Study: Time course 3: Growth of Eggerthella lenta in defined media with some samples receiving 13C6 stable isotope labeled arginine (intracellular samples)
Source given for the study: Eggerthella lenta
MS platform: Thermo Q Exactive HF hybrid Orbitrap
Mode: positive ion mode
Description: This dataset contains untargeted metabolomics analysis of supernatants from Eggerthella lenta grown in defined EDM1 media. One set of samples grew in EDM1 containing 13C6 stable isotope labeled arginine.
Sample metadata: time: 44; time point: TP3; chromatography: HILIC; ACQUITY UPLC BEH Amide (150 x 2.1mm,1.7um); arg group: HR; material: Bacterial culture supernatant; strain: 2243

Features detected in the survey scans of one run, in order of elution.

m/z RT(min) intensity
196.1531 3.53 6.6e4
197.1673 3.54 9.5e4
213.2076 3.54 7.6e4
214.9775 3.54 7.3e4
196.2215 3.54 7.1e4
99.0137 3.54 5.1e4
141.9909 3.54 4.9e4
115.9642 3.55 9.8e4
318.2274 3.55 4.9e4
182.9778 3.56 1.4e5
214.0561 3.56 9.7e4
144.9754 3.56 6.4e4
213.9743 3.59 4.6e4
77.0390 3.59 5.8e5
214.0507 3.59 6.0e4
150.0552 3.59 5.5e4
214.2045 3.59 4.4e4
196.1560 3.61 9.1e4
197.1684 3.61 6.8e4
146.0966 3.61 5.1e4
196.1498 3.61 5.1e4
404.8165 3.61 4.7e4
88.1122 3.62 6.1e5
61.0399 3.62 5.0e5
183.0008 3.62 5.0e4
109.0225 3.62 4.5e4
156.1385 3.63 4.2e5
137.1076 3.63 8.7e4
227.2196 3.63 4.7e4
214.0376 3.64 6.8e4
214.0464 3.64 5.8e4
183.0304 3.64 5.1e4
99.0137 3.64 5.0e4
253.1915 3.65 2.5e5
198.1960 3.65 8.7e4
198.1954 3.65 8.3e4
217.0981 3.65 5.5e4
197.1680 3.67 9.5e4
183.9845 3.68 1.2e5
215.1039 3.68 8.3e4
98.0714 3.68 8.0e4
196.1521 3.68 7.4e4
118.0687 3.68 4.7e4
231.1301 3.69 5.8e4
214.1091 3.70 3.3e5
214.0602 3.70 1.1e5
196.1867 3.70 8.1e4
183.0007 3.70 5.9e4
99.0136 3.70 4.6e4
214.9727 3.72 1.6e5
213.2120 3.72 1.5e5
184.9894 3.72 7.4e4
228.2321 3.72 5.8e4
144.1021 3.73 6.0e5
61.0399 3.73 4.9e5
170.0965 3.73 1.3e5
276.8972 3.73 5.1e4
182.9760 3.74 1.7e5
359.9104 3.74 9.3e4
196.1835 3.74 8.6e4
213.9801 3.76 2.1e5
214.0276 3.76 9.9e4
196.2218 3.76 7.1e4
459.8353 3.76 5.0e4
214.1087 3.78 2.6e5
255.0062 3.78 9.5e4
196.1880 3.78 6.6e4
209.9459 3.78 4.9e4
77.0390 3.81 5.9e5
214.1488 3.81 2.8e5
214.0637 3.81 1.2e5
197.1679 3.81 9.7e4
141.9897 3.81 5.9e4
182.9977 3.81 5.9e4
141.9534 3.81 1.6e5
99.0134 3.81 5.8e4
106.0500 3.81 4.8e4
196.1520 3.82 6.6e4
143.0897 3.82 6.6e4
110.5219 3.82 5.2e4
140.9668 3.82 4.5e4
371.3161 3.82 4.3e4
320.2797 3.83 7.0e4
234.1153 3.85 6.1e4
243.2073 3.86 2.7e5
196.1615 3.86 2.7e5
141.9534 3.86 1.9e5
215.1050 3.86 9.6e4
144.9889 3.86 8.3e4
196.1198 3.86 7.9e4
77.0390 3.87 5.7e5
96.9611 3.87 1.2e5
200.0744 3.87 4.9e4
141.9911 3.87 4.6e4
196.1801 3.88 2.5e5
215.1051 3.88 1.2e5
198.1959 3.88 1.0e5
438.3792 3.88 4.8e4
244.2100 3.88 4.8e4
206.0669 3.89 5.1e4
432.2385 3.89 4.4e4
98.5121 3.90 7.5e5
184.9894 3.90 8.5e4
182.9986 3.90 5.1e4
197.1678 3.92 1.0e5
214.1242 3.92 7.8e4
214.0596 3.92 6.8e4
77.9989 3.92 4.5e4
214.9773 3.93 9.6e4
331.9157 3.93 6.5e4
214.0320 3.94 3.1e5
304.2847 3.95 4.8e4
214.0601 3.96 7.2e4
61.0399 3.97 4.3e5
198.1769 3.97 2.9e5
98.5121 3.98 7.4e5
141.9524 3.98 1.6e5
182.9762 3.98 1.5e5
158.0194 3.98 4.8e4
494.8122 3.98 4.7e4
196.1561 3.99 9.6e4
213.2077 3.99 8.8e4
140.1072 4.00 5.5e5
78.0423 4.00 5.2e4
441.7886 4.01 1.2e5
99.0136 4.01 5.4e4
232.1137 4.01 5.1e4
110.0602 4.01 4.3e4
198.1769 4.02 2.9e5
162.0585 4.03 2.4e5
166.0978 4.03 1.3e5
215.1051 4.03 9.2e4
198.1961 4.03 8.0e4
278.1858 4.03 7.1e4
190.1437 4.04 1.2e5
214.0568 4.04 5.5e4
214.0704 4.06 3.3e5
214.1123 4.06 2.4e5
196.1894 4.06 5.2e4
231.1302 4.07 6.3e4
214.0638 4.08 1.3e5
183.9850 4.08 1.0e5
214.0497 4.09 5.0e4
99.9692 4.09 4.3e4
196.2221 4.13 5.2e4
214.0339 4.14 3.0e5
215.1042 4.14 1.1e5
198.1948 4.14 7.9e4
214.1259 4.14 5.1e4
99.9692 4.14 4.6e4
77.0390 4.15 6.1e5
214.1090 4.15 3.8e5
214.0672 4.15 2.5e5
196.1873 4.15 8.8e4
214.0605 4.15 8.7e4
260.2589 4.15 7.3e4
99.0138 4.15 5.3e4
196.1198 4.16 7.8e4
182.9398 4.16 5.0e4
144.9889 4.17 5.0e4
214.0705 4.19 2.9e5
214.0311 4.19 2.7e5
214.1122 4.19 2.2e5
259.9306 4.19 1.1e5
214.1192 4.19 9.3e4
196.1524 4.19 7.8e4
247.0396 4.19 6.6e4
182.9693 4.19 5.1e4
90.0736 4.20 7.4e5
152.0934 4.20 4.7e5
196.1836 4.20 1.1e5
140.9667 4.20 5.7e4
219.9073 4.20 5.2e4
177.9801 4.20 5.1e4
341.8184 4.20 4.9e4
217.9080 4.20 4.9e4
366.8344 4.20 4.6e4
61.0399 4.20 4.6e5
151.0900 4.20 7.4e4
220.9034 4.20 6.2e4
175.8793 4.21 2.3e5
323.8082 4.21 8.7e4
196.2192 4.21 7.1e4
398.7551 4.21 6.4e4
183.0301 4.21 6.1e4
400.7535 4.21 4.3e4
177.8772 4.22 2.4e5
257.9328 4.22 1.1e5
321.8101 4.22 9.5e4
214.9102 4.22 6.2e4
362.8364 4.23 2.1e5
183.9851 4.23 1.1e5
214.0525 4.23 6.7e4
278.1859 4.23 5.9e4
69.0449 4.25 6.3e5
215.1053 4.26 9.7e4
194.1181 4.26 5.0e4
315.2647 4.27 5.5e4
74.0937 4.27 4.5e4
333.2011 4.27 1.4e5
214.0596 4.27 9.1e4
121.0398 4.27 7.7e4
214.1226 4.28 8.5e4
197.1680 4.29 1.1e5
229.1920 4.29 6.3e4
135.1029 4.29 5.5e4
106.0499 4.29 4.5e4
140.9663 4.29 4.4e4
182.9757 4.30 1.7e5
245.1143 4.30 5.6e4
87.0918 4.31 5.1e5
214.1433 4.31 1.3e5
74.0932 4.31 5.5e4
77.0390 4.32 5.9e5
141.9640 4.32 2.4e5
141.9695 4.32 6.8e4
99.0128 4.32 6.7e4
300.2020 4.32 6.0e4
178.0355 4.32 5.1e4
98.9693 4.33 1.6e5
385.1245 4.33 1.3e5
198.1959 4.33 9.7e4
115.9642 4.33 8.9e4
152.0707 4.33 8.0e4
99.9481 4.33 6.4e4
214.1300 4.33 5.3e4
228.0082 4.33 4.8e4
196.1557 4.35 9.1e4
333.2114 4.35 5.3e4
78.0422 4.37 4.5e4
115.9794 4.38 6.2e4
144.9882 4.38 5.9e4
142.9914 4.39 2.3e5
215.1046 4.39 1.0e5
160.9695 4.39 9.0e4
182.9692 4.39 7.3e4
237.2324 4.40 8.9e4
99.9687 4.40 5.0e4
115.0948 4.41 4.9e4
165.1025 4.42 2.1e5
104.1071 4.42 8.7e4
118.9429 4.42 8.4e4
140.9667 4.42 6.2e4
196.1615 4.43 2.2e5
214.1487 4.44 2.7e5
200.0747 4.44 5.4e4
182.9771 4.45 2.2e5
214.0287 4.45 1.9e5
160.9730 4.45 1.5e5
183.9851 4.45 1.3e5
197.1681 4.45 1.1e5
182.9977 4.45 9.8e4
239.1494 4.45 8.1e4
183.0317 4.45 6.8e4
276.8972 4.45 5.8e4
124.0759 4.45 5.4e4
198.1599 4.45 4.8e4
441.7886 4.46 1.9e5
164.1365 4.46 8.2e4
60.0576 4.46 7.3e4
227.1754 4.46 6.6e4
214.1123 4.47 2.1e5
101.1074 4.47 2.0e5
73.0761 4.47 1.9e5
214.0705 4.48 3.4e5
214.0338 4.48 3.1e5
141.9651 4.48 2.7e5
196.1806 4.48 2.3e5
214.1191 4.48 1.5e5
214.0638 4.48 1.4e5
96.9611 4.48 1.3e5
215.1050 4.48 1.2e5
111.0554 4.48 1.1e5
304.2121 4.48 1.1e5
198.1963 4.48 9.9e4
431.8242 4.48 6.3e4
214.1302 4.48 5.6e4
309.8955 4.48 5.5e4
141.9744 4.48 5.2e4
277.8603 4.49 6.3e4
94.0653 4.49 5.2e4
140.9917 4.49 4.8e4
140.9668 4.50 7.7e4
404.8166 4.50 5.4e4
99.0138 4.50 5.0e4
248.8629 4.50 4.5e4
77.0390 4.50 6.1e5
303.9043 4.50 1.1e5
435.8201 4.50 6.2e4
196.1876 4.50 5.9e4
294.8616 4.50 5.8e4
121.0649 4.50 4.6e4
363.7898 4.50 4.4e4
137.0003 4.51 2.2e5
136.0620 4.51 2.1e5
538.7234 4.51 1.4e5
226.0903 4.51 1.3e5
137.9878 4.51 1.1e5
290.2691 4.51 7.7e4
366.7984 4.51 6.6e4
304.9024 4.51 6.1e4
197.0013 4.52 6.3e4
194.1181 4.52 5.7e4
120.0557 4.52 5.4e4
258.8860 4.52 4.4e4
230.2478 4.53 7.6e4
218.1536 4.53 6.5e4
196.2181 4.53 5.3e4
137.0654 4.53 5.2e4
75.0936 4.53 4.8e4
214.9775 4.54 8.1e4
233.1220 4.54 5.7e4
213.2074 4.55 8.2e4
139.9959 4.55 7.6e4
181.1701 4.55 5.2e4
135.1019 4.55 4.6e4
125.0712 4.56 3.5e5
182.9759 4.56 2.3e5
139.9989 4.56 1.4e5
195.1858 4.56 8.0e4
97.9325 4.56 4.5e4
182.9712 4.57 8.9e4
176.9599 4.57 4.5e4
77.0390 4.59 5.8e5
214.0349 4.59 2.6e5
140.9668 4.60 6.8e4
198.1770 4.60 2.6e5
882.6425 4.60 5.6e4
97.9650 4.60 4.8e4
154.1228 4.60 4.7e4
109.1014 4.60 4.3e4
60.0576 4.61 7.0e4
113.0710 4.63 8.2e4
130.1592 4.64 4.0e5
122.0966 4.64 3.4e5
192.1598 4.64 3.2e5
105.0700 4.64 2.6e5
196.1607 4.64 2.2e5
98.9722 4.64 1.6e5
96.9611 4.64 1.4e5
318.1932 4.64 1.4e5
332.9117 4.64 1.2e5
307.9001 4.64 1.2e5
181.9933 4.64 1.1e5
196.1539 4.64 9.9e4
154.0864 4.64 9.8e4
196.2211 4.64 9.1e4
183.0297 4.64 8.2e4
99.0136 4.64 6.6e4
219.0482 4.64 5.8e4
434.8220 4.64 5.2e4
198.1600 4.64 4.9e4
234.1152 4.64 4.8e4
343.2122 4.64 4.5e4
214.1259 4.64 6.6e4
211.1996 4.64 4.6e4
260.1511 4.64 4.4e4
214.1456 4.66 3.0e5
89.9400 4.66 1.3e5
142.9557 4.66 1.2e5
141.9890 4.66 9.1e4
196.2186 4.66 6.9e4
70.9420 4.66 6.5e4
127.0868 4.66 5.2e4
394.3527 4.66 4.9e4
87.0918 4.67 7.2e5
317.1898 4.67 7.0e5
77.0390 4.67 6.2e5
246.8624 4.67 5.3e5
274.2744 4.67 2.5e5
264.8734 4.67 2.1e5
392.7927 4.67 1.6e5
213.2126 4.67 1.3e5
115.9643 4.67 1.0e5
248.8631 4.67 6.4e4
155.9745 4.67 6.2e4
109.0225 4.67 5.4e4
182.1235 4.67 5.2e4
114.9353 4.67 4.9e4
356.0444 4.67 4.8e4
218.0911 4.67 4.3e4
196.1836 4.68 1.0e5
155.1181 4.68 6.8e4
314.0146 4.68 4.9e4
196.1592 4.69 2.8e5
231.1030 4.69 6.5e4
141.9522 4.70 3.2e5
182.9759 4.70 2.7e5
182.1906 4.70 2.0e5
183.9851 4.70 1.7e5
197.1685 4.70 9.3e4
97.9652 4.70 7.1e4
106.0500 4.71 4.3e4
214.0323 4.72 3.5e5
214.0707 4.72 3.4e5
114.9672 4.72 8.7e4
231.1303 4.72 7.2e4
144.1385 4.72 4.9e4
318.7926 4.73 1.7e5
362.2542 4.73 1.1e5
